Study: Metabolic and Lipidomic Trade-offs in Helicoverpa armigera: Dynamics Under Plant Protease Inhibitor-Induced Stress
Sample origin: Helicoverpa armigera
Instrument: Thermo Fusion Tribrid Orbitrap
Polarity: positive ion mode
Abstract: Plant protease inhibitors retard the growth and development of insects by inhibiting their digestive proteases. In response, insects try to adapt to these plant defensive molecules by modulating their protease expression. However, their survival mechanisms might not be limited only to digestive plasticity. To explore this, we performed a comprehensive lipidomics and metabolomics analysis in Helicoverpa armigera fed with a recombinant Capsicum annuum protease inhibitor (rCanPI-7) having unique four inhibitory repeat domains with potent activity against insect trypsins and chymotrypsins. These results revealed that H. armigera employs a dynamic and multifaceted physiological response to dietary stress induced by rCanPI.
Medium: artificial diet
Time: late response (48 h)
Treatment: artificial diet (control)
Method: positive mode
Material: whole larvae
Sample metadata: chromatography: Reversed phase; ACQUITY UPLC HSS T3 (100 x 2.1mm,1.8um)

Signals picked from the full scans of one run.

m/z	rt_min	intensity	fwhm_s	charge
950.787	14.38	1.4e5	11	-
965.858	14.38	1.1e5	32	-
934.844	14.41	9.4e5	12	1
912.765	14.41	8.9e5	14	1
896.703	14.41	7.7e5	12	-
754.692	14.41	6.2e5	12	1
224.441	14.41	3.3e5	11	-
959.684	14.41	2.5e5	11	-
1034.850	14.41	1.6e5	9	-
960.860	14.43	7.8e5	10	1
463.146	14.43	5.3e5	173	-
986.874	14.43	4.2e5	7	1
809.733	14.43	3.9e5	9	-
874.748	14.43	3.4e5	12	-
972.858	14.43	3.3e5	21	1
959.790	14.43	2.7e5	11	-
857.722	14.43	2.1e5	7	-
943.698	14.43	1.9e5	9	-
932.828	14.46	9.6e5	32	-
1128.315	14.46	4.5e5	9	1
811.679	14.46	4.2e5	9	-
974.875	14.49	5.6e5	7	1
838.750	14.49	4.1e5	7	-
910.786	14.49	3.9e5	14	1
922.785	14.49	3.7e5	16	-
1001.893	14.49	2.7e5	7	-
1000.889	14.49	2.6e5	7	-
952.800	14.49	1.3e5	23	-
919.701	14.52	1.5e5	14	-
880.465	14.58	8.1e5	9	-
218.445	14.58	7.4e5	12	-
934.786	14.58	7.2e5	14	1
865.176	14.58	6.8e5	10	-
890.850	14.58	6.7e5	10	-
881.760	14.58	6.0e5	9	-
866.165	14.58	4.9e5	10	-
881.482	14.58	4.4e5	10	-
211.687	14.58	3.5e5	12	-
211.690	14.58	2.7e5	12	-
224.945	14.61	8.1e5	12	-
224.698	14.61	7.8e5	12	-
224.949	14.64	5.3e5	14	-
962.875	14.67	7.9e5	10	1
446.119	14.67	2.6e5	119	-
893.702	14.67	2.1e5	14	-
782.724	14.69	8.0e5	9	1
839.710	14.75	6.1e5	5	-
960.859	14.75	5.0e5	7	-
664.458	14.75	3.3e5	7	-
212.191	14.84	6.0e5	13	-
212.445	14.84	3.0e5	13	-
225.199	14.87	8.8e5	19	-
218.949	14.87	7.4e5	15	-
225.450	14.87	6.1e5	15	-
549.488	14.87	5.0e5	29	-
212.194	14.87	4.9e5	15	-
974.876	14.90	8.5e5	12	-
901.738	14.90	7.1e5	12	-
225.202	14.90	6.4e5	14	-
225.453	14.90	5.2e5	10	-
212.442	14.90	4.2e5	13	-
882.509	14.98	8.4e5	12	-
219.453	15.09	6.8e5	18	-
551.504	15.09	6.4e5	20	-
877.883	15.15	5.6e5	18	-
1014.883	15.15	5.0e5	15	-
212.695	15.15	4.0e5	17	-
203.085	15.15	4.0e5	27	-
225.956	15.15	3.4e5	13	-
219.325	15.15	2.1e5	15	-
604.538	15.18	9.5e5	17	-
202.078	15.18	9.1e5	10	-
964.834	15.18	5.0e5	12	-
225.703	15.18	4.6e5	20	-
225.706	15.18	4.3e5	17	-
225.954	15.18	3.3e5	15	-
876.709	15.20	7.7e5	13	-
939.821	15.20	6.8e5	18	-
955.847	15.29	3.3e5	15	-
942.847	15.31	3.5e5	19	-
904.749	15.37	2.1e5	17	-
579.535	15.40	4.9e5	12	-
912.799	15.40	4.7e5	12	-
219.702	15.43	7.1e5	20	-
219.706	15.43	5.2e5	17	-
226.206	15.43	3.9e5	17	-
219.953	15.43	3.6e5	19	-
226.210	15.43	2.8e5	17	-
941.837	15.43	2.5e5	17	-
226.457	15.43	2.2e5	15	-
219.956	15.46	2.7e5	19	-
855.810	15.48	4.1e5	19	-
1004.920	15.48	3.1e5	10	-
526.431	15.48	1.9e5	14	-
949.743	15.51	2.7e5	16	-
1016.895	15.51	2.3e5	24	-
977.776	15.54	3.5e5	15	1
886.822	15.57	5.3e5	22	1
951.759	15.57	5.1e5	21	1
897.788	15.57	5.1e5	11	-
